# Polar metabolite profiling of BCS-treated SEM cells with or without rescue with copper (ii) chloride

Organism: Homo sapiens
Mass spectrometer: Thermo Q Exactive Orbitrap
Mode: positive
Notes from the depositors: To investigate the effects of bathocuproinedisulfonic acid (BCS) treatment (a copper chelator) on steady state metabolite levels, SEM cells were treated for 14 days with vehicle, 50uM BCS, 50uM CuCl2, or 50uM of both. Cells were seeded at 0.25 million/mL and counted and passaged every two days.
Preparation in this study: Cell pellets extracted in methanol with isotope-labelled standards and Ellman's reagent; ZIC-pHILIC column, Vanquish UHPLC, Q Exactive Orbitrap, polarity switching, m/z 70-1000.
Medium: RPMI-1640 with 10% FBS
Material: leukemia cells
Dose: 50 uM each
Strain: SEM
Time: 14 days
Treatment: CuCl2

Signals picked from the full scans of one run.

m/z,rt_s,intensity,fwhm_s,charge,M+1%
138.049,390,1.1e7,21,1,1
188.071,390,5.4e6,19,1,12
109.063,390,1.6e6,21,-,-
155.069,390,1.5e6,21,-,-
158.068,390,1.5e6,21,-,-
159.076,392,3.7e6,15,1,7
102.128,406,2.5e6,22,1,7
203.103,406,2.4e6,19,1,9
234.077,408,9.0e5,65,-,-
158.154,418,2.3e6,16,1,9
120.066,420,1.4e7,19,1,4
161.165,420,9.7e5,22,1,8
185.092,424,3.4e6,13,1,9
165.051,424,9.0e5,27,-,-
388.986,427,2.0e6,7,1,16
219.097,427,1.0e6,10,1,10
124.100,429,1.3e7,7,-,-
118.086,429,8.2e6,7,1,6
257.077,429,7.1e6,9,1,11
88.112,429,5.3e6,15,1,5
139.050,429,4.1e6,6,1,6
367.004,429,3.3e6,10,1,14
436.141,429,2.6e6,9,1,16
275.087,429,1.9e6,9,1,11
171.076,429,1.9e6,10,1,10
130.050,429,1.8e6,10,1,6
148.060,429,1.1e6,12,-,-
154.050,429,8.3e5,9,-,-
157.061,430,6.9e6,12,1,7
201.087,430,2.9e6,9,1,8
303.081,430,2.3e6,9,1,13
256.093,430,1.9e6,9,1,11
245.077,430,1.9e6,10,1,8
217.082,430,1.2e6,10,1,9
231.097,430,1.0e6,10,-,-
261.144,430,9.8e5,10,-,-
168.029,430,9.4e5,7,-,-
234.097,430,9.4e5,16,1,14
214.071,430,8.6e5,10,-,-
77.091,432,3.6e6,10,-,-
173.056,432,2.7e6,10,1,8
72.081,432,1.1e6,10,-,-
215.102,432,9.1e5,12,1,15
114.091,433,1.2e6,144,1,8
121.081,436,1.7e6,16,-,-
144.982,436,1.5e6,121,-,-
116.071,437,1.9e8,16,1,0
122.084,437,4.6e7,16,-,-
117.074,437,1.1e7,16,1,2
70.065,437,4.1e6,16,1,8
75.075,437,2.1e6,16,-,-
230.186,437,1.4e6,24,1,13
249.108,437,9.6e5,13,-,-
296.130,437,8.9e5,309,-,-
191.103,437,8.9e5,6,-,-
116.074,440,9.0e5,15,-,-
149.023,442,2.1e6,388,-,-
116.066,442,1.0e6,15,-,-
88.076,449,9.2e5,240,-,-
123.044,454,1.4e6,13,1,8
192.108,455,3.4e7,13,-,-
182.081,455,1.6e7,13,1,10
145.100,455,9.2e6,13,-,-
174.085,455,8.2e6,13,-,-
136.076,455,4.7e6,13,1,9
171.076,455,4.6e6,13,1,7
165.055,455,4.2e6,13,1,11
130.068,455,3.4e6,13,-,-
191.105,455,2.1e6,13,-,-
147.044,455,8.3e5,13,-,-
189.087,457,1.0e7,12,1,8
256.093,457,7.3e6,15,1,11
127.076,457,1.8e6,13,-,-
156.074,457,1.7e6,13,-,-
128.071,457,1.0e6,15,1,6
170.092,458,1.9e6,16,1,7
206.102,458,1.5e6,21,-,-
162.112,463,6.1e6,6,-,-
122.081,464,9.2e5,13,-,-
187.071,466,6.8e6,22,1,8
217.082,466,3.2e6,22,1,9
169.061,466,1.1e6,24,1,9
162.112,467,1.0e7,9,1,7
146.118,473,6.5e6,13,1,7
274.103,473,1.3e6,12,1,9
205.191,473,9.0e5,74,-,-
201.087,473,8.8e5,13,-,-
173.201,478,1.9e6,541,-,-
233.113,484,1.0e6,15,1,13
175.108,485,3.0e6,10,1,7
166.053,488,1.8e7,9,1,5
172.067,488,4.7e6,9,-,-
104.071,488,2.7e6,32,-,-
232.081,488,1.9e6,26,1,9
155.045,488,1.4e6,13,-,-
149.027,488,1.4e6,9,-,-
247.128,488,1.2e6,10,1,9
203.066,489,3.0e7,10,1,8
185.056,489,1.1e7,10,1,8
167.045,489,4.0e6,10,-,-
137.035,489,3.5e6,10,1,6
102.055,489,1.8e6,24,-,-
163.071,489,8.2e5,12,-,-
192.050,491,9.3e7,18,1,7
171.113,491,2.6e6,173,-,-
247.092,491,2.4e6,13,1,12
333.059,491,1.0e6,10,-,-
502.120,491,9.2e5,9,1,20
438.099,492,2.3e6,9,1,13
204.086,492,1.7e6,12,-,-
472.109,492,8.3e5,9,-,-
247.057,494,8.7e6,10,1,7
189.037,494,2.4e6,16,-,-
269.039,494,2.0e6,10,1,7
122.096,494,1.3e6,260,-,-
303.049,494,8.0e5,10,-,-
205.068,495,6.9e6,10,1,7
298.093,495,1.3e6,9,-,-
385.127,495,1.0e6,13,-,-
275.087,497,1.1e6,19,-,-
270.148,497,1.1e6,16,-,-
130.050,497,9.6e5,21,-,-
102.128,497,9.6e5,15,-,-
212.095,498,5.7e7,15,1,7
323.011,498,1.0e7,10,1,7
202.035,498,4.8e6,9,1,8
709.067,498,2.7e6,13,1,8
340.046,498,2.2e6,12,-,-
236.076,498,2.0e6,16,1,10
319.004,498,1.7e6,10,-,-
444.055,498,1.6e6,12,-,-
218.066,498,1.4e6,12,-,-
336.052,498,1.4e6,12,-,-
499.056,498,1.4e6,10,-,-
220.081,498,1.2e6,26,-,-
74.096,498,1.1e6,21,-,-
333.080,498,8.9e5,10,-,-
179.040,498,8.8e5,12,-,-
497.059,498,8.4e5,12,-,-
337.030,500,1.3e7,9,1,13
713.061,500,6.9e6,12,1,9
711.064,500,5.4e6,12,1,10
183.086,500,4.2e6,7,1,6
258.044,500,3.0e6,7,-,-
717.056,500,2.9e6,12,1,8
143.045,500,2.8e6,10,1,6
338.049,500,2.6e6,12,-,-
344.993,500,2.1e6,9,-,-
128.034,500,2.0e6,21,-,-
214.032,500,1.9e6,9,-,-
203.055,500,1.9e6,12,1,8
446.052,500,1.7e6,12,-,-
319.019,500,1.6e6,10,1,13
168.011,500,1.6e6,10,-,-
250.092,500,1.6e6,12,1,9
174.040,500,1.2e6,19,-,-
200.055,500,1.2e6,9,-,-
448.049,500,1.1e6,12,-,-
190.071,500,1.0e6,15,-,-
280.102,500,1.0e6,10,1,13
501.053,500,1.0e6,13,-,-
342.043,500,9.6e5,12,-,-
227.055,500,9.4e5,9,-,-
156.029,500,9.2e5,7,-,-
155.034,500,8.7e5,9,-,-
148.060,500,8.6e5,22,-,-
288.055,500,8.5e5,7,-,-
202.071,500,8.4e5,13,-,-
146.045,500,8.1e5,9,-,-
285.046,500,8.1e5,12,-,-
199.071,500,8.0e5,13,-,-
217.082,501,1.6e7,10,1,8
298.112,501,2.0e6,7,-,-
168.077,501,1.0e6,15,-,-
165.087,503,7.5e6,18,1,5
303.068,503,3.6e6,10,1,10
196.073,503,9.8e5,7,-,-
319.076,504,1.8e6,9,1,15
231.097,509,1.9e6,10,1,9
285.058,512,1.2e6,11,1,11
252.144,512,1.0e6,16,1,15
219.097,513,8.9e6,13,1,9
201.087,513,1.5e6,13,1,8
310.112,519,9.6e5,9,1,13
120.065,521,2.5e7,9,1,4
233.077,521,1.3e7,10,1,9
102.055,521,3.9e6,10,1,4
215.066,521,2.6e6,10,1,10
74.060,521,2.1e6,10,-,-
78.067,521,1.8e6,9,-,-
189.037,521,1.5e6,7,-,-
247.092,521,1.2e6,10,1,13
125.076,522,1.7e7,7,-,-
86.060,522,4.1e6,7,1,4
358.114,522,2.5e6,10,1,10
363.069,522,2.4e6,10,1,11
107.065,522,1.9e6,9,-,-
460.146,522,1.4e6,9,1,18
465.155,522,8.6e5,9,-,-
132.066,523,1.8e8,12,1,6
114.055,523,1.1e6,13,-,-
472.145,523,1.0e6,9,1,21
90.055,525,2.4e6,4,-,-
290.134,525,8.2e5,10,1,14
94.062,526,1.8e6,4,-,-
258.099,526,1.2e6,15,-,-
104.107,526,1.2e6,6,-,-
259.107,528,8.4e5,13,-,-
258.110,529,2.3e8,13,1,9
132.076,529,3.3e7,12,1,4
184.073,529,1.4e6,13,1,6
124.999,529,1.0e6,13,-,-
104.107,531,4.3e6,6,-,-
280.091,531,3.4e6,9,1,9
129.066,531,1.2e6,7,1,8
90.055,532,7.5e6,12,1,3
94.062,532,4.3e6,9,-,-
441.161,534,2.8e7,10,1,21
126.022,534,5.1e6,4,-,-
336.087,534,2.5e6,12,1,9
129.066,535,1.4e6,7,1,6
94.062,537,2.6e6,6,-,-
666.129,537,8.5e5,10,1,27
244.081,538,6.3e6,24,1,10
323.094,538,2.1e6,12,1,8
251.036,540,9.4e5,10,-,-
248.035,540,8.3e5,9,-,-
126.022,541,2.1e7,10,1,2
170.058,541,8.3e6,13,1,4
214.071,541,9.2e5,46,-,-
148.004,541,9.0e5,12,-,-
173.056,541,8.3e5,9,1,10
128.143,544,1.1e6,96,-,-
104.107,546,9.1e6,22,1,5
189.196,546,3.7e6,33,1,8
147.069,546,1.1e6,7,-,-
130.044,546,1.1e6,7,-,-
348.069,547,1.2e6,10,1,10
130.050,549,1.9e8,13,1,6
147.076,549,1.9e8,13,1,5
84.044,549,7.4e6,13,1,5
171.076,549,3.1e6,15,1,8
101.071,549,2.4e6,13,1,6
146.092,549,2.2e6,12,1,5
148.073,549,1.4e6,13,-,-
169.058,550,4.6e6,12,1,5
114.091,550,1.4e6,157,-,-
205.129,550,8.0e5,10,-,-
664.113,553,5.7e6,12,1,27
131.053,556,4.8e6,7,-,-
249.108,557,1.0e6,37,1,12
133.061,559,2.6e7,12,1,5
263.087,559,4.3e6,10,1,9
87.055,559,1.8e6,12,-,-
116.034,559,9.7e5,13,-,-
155.043,560,4.4e6,13,1,4
90.055,560,2.0e6,10,-,-
104.071,565,3.9e6,10,1,4
190.071,565,8.7e5,10,-,-
118.086,568,2.4e6,15,1,4
361.182,568,9.3e5,12,1,14
333.085,571,4.3e6,31,1,14
302.097,572,1.8e6,13,1,16
229.082,572,1.0e6,13,1,15
252.108,572,8.1e5,10,-,-
148.060,574,3.1e8,9,1,6
130.050,574,1.3e8,10,1,5
212.095,574,2.1e7,13,1,7
102.055,574,1.3e7,10,1,4
154.074,574,9.1e6,9,-,-
106.050,574,2.4e6,12,-,-
171.076,574,1.9e6,12,1,6
170.042,574,1.7e6,9,-,-
76.039,574,1.4e6,12,-,-
149.057,574,1.2e6,9,-,-
131.034,574,1.2e6,9,-,-
192.024,574,8.8e5,10,-,-
317.082,574,8.8e5,10,1,14
216.063,575,2.8e6,10,1,6
136.064,575,2.6e6,10,-,-
110.057,575,1.2e6,12,-,-
146.165,575,9.6e5,45,-,-
238.045,575,9.4e5,7,-,-
84.044,577,1.5e7,12,1,4
340.026,577,1.3e6,7,-,-
222.029,580,1.1e6,16,-,-
206.055,581,6.0e6,16,1,5
395.159,581,2.9e6,15,1,11
185.070,581,2.4e6,10,-,-
270.148,581,8.5e5,50,-,-
184.073,583,6.1e8,18,1,6
367.137,583,1.2e8,12,1,11
125.000,583,3.6e6,12,1,3
427.104,584,8.6e6,10,1,13
389.120,584,2.2e6,12,1,11
550.206,584,1.2e6,9,1,22
184.080,586,3.6e6,21,-,-
242.126,587,1.4e6,13,1,11
262.050,590,1.9e7,31,1,3
176.103,590,1.2e6,12,-,-
159.076,590,1.1e6,12,-,-
399.143,592,5.7e6,19,1,15
134.045,592,1.5e6,16,-,-
139.055,592,1.4e6,16,-,-
688.129,595,4.6e6,13,1,28
130.050,595,3.4e6,25,-,-
321.092,596,1.1e6,12,1,13
505.069,598,1.0e8,12,1,21
508.072,598,1.2e7,12,1,17
306.074,598,2.9e6,10,1,11
173.021,598,2.8e6,12,1,4
527.051,598,2.5e6,15,1,21
475.094,598,2.0e6,12,1,18
98.984,598,9.3e5,30,-,-
131.118,598,9.1e5,7,-,-
184.066,599,1.0e6,9,-,-
250.092,603,1.5e6,15,1,11
263.087,605,1.4e6,13,1,11
166.071,608,3.9e7,15,1,6
189.196,608,3.5e6,69,-,-
131.118,608,2.4e6,21,1,7
120.066,608,8.7e5,16,-,-
114.091,609,1.6e6,600,1,8
428.035,612,3.2e6,13,1,11
608.088,614,5.6e6,10,1,20
340.026,614,1.5e6,22,1,13
138.055,614,1.2e6,12,1,7
204.086,615,2.3e6,12,1,8
630.067,615,1.0e6,13,1,22
88.112,620,1.1e6,112,-,-
249.045,623,1.6e6,15,-,-
275.087,624,2.2e6,12,1,10
263.123,633,1.3e6,12,1,10
144.982,636,1.9e6,142,1,5
207.061,638,8.3e6,18,1,7
335.073,638,1.1e6,9,1,11
128.034,640,9.4e6,12,1,6
172.024,640,1.2e6,12,1,7
145.061,640,9.4e5,12,1,6
146.045,640,8.5e5,12,-,-
203.053,641,3.8e6,12,1,6
161.056,641,9.7e5,14,-,-
261.071,659,2.9e6,11,1,10
231.011,662,1.3e6,8,1,6
228.050,662,8.3e5,9,1,9
405.008,667,2.5e6,13,1,12
291.129,667,1.8e6,12,1,10
584.087,667,1.6e6,12,1,18
508.002,671,1.8e7,13,1,12
212.095,671,1.3e7,26,1,7
529.971,671,6.4e6,13,1,24
570.996,671,2.6e6,13,1,27
136.062,674,1.7e6,52,1,6
177.051,677,1.1e6,9,1,5
134.045,679,1.1e6,9,-,-
149.023,688,1.7e6,32,-,-
277.102,688,1.2e6,11,1,10
305.097,691,1.4e6,9,1,13
327.079,691,1.2e6,11,1,10
242.642,694,1.4e6,14,2,22
165.088,698,1.8e6,20,-,-
307.076,709,1.8e6,11,1,11
149.023,712,1.7e6,15,-,-
165.088,720,2.3e6,21,-,-
502.002,730,1.9e6,14,1,11
149.023,730,1.8e6,18,-,-
484.975,732,2.5e6,15,1,10
506.944,732,1.0e6,15,1,24
215.016,737,9.4e5,18,1,8
165.088,747,4.2e6,20,-,-
483.991,749,1.6e6,15,1,10
188.176,755,1.0e6,64,-,-
133.097,772,1.2e6,18,1,6
254.996,778,1.4e6,18,1,10
523.997,788,1.5e6,18,1,13
161.128,791,9.9e5,23,1,8
149.023,793,1.9e6,8,-,-
165.088,814,6.0e6,114,-,-
156.077,831,2.0e6,105,-,-
322.076,834,1.4e7,11,1,12
344.057,834,1.3e7,11,1,12
360.031,834,2.3e6,11,1,12
665.125,834,1.6e6,8,1,28
304.065,834,1.5e6,11,1,12
147.113,837,1.8e6,20,1,5
130.086,837,1.3e6,18,1,6
155.127,839,9.1e6,18,-,-
137.103,839,5.0e6,18,-,-
156.077,843,2.0e6,23,-,-
149.023,866,1.8e6,23,-,-
175.119,869,7.0e7,26,1,7
176.116,869,9.9e5,26,1,7
184.124,872,1.6e6,26,-,-
185.127,874,3.2e7,26,-,-
146.165,877,1.6e6,90,-,-
149.023,909,1.9e6,28,-,-
146.165,910,1.5e6,34,-,-
146.165,936,1.6e6,14,-,-
149.023,950,1.9e6,31,-,-
212.095,976,1.0e7,110,1,7
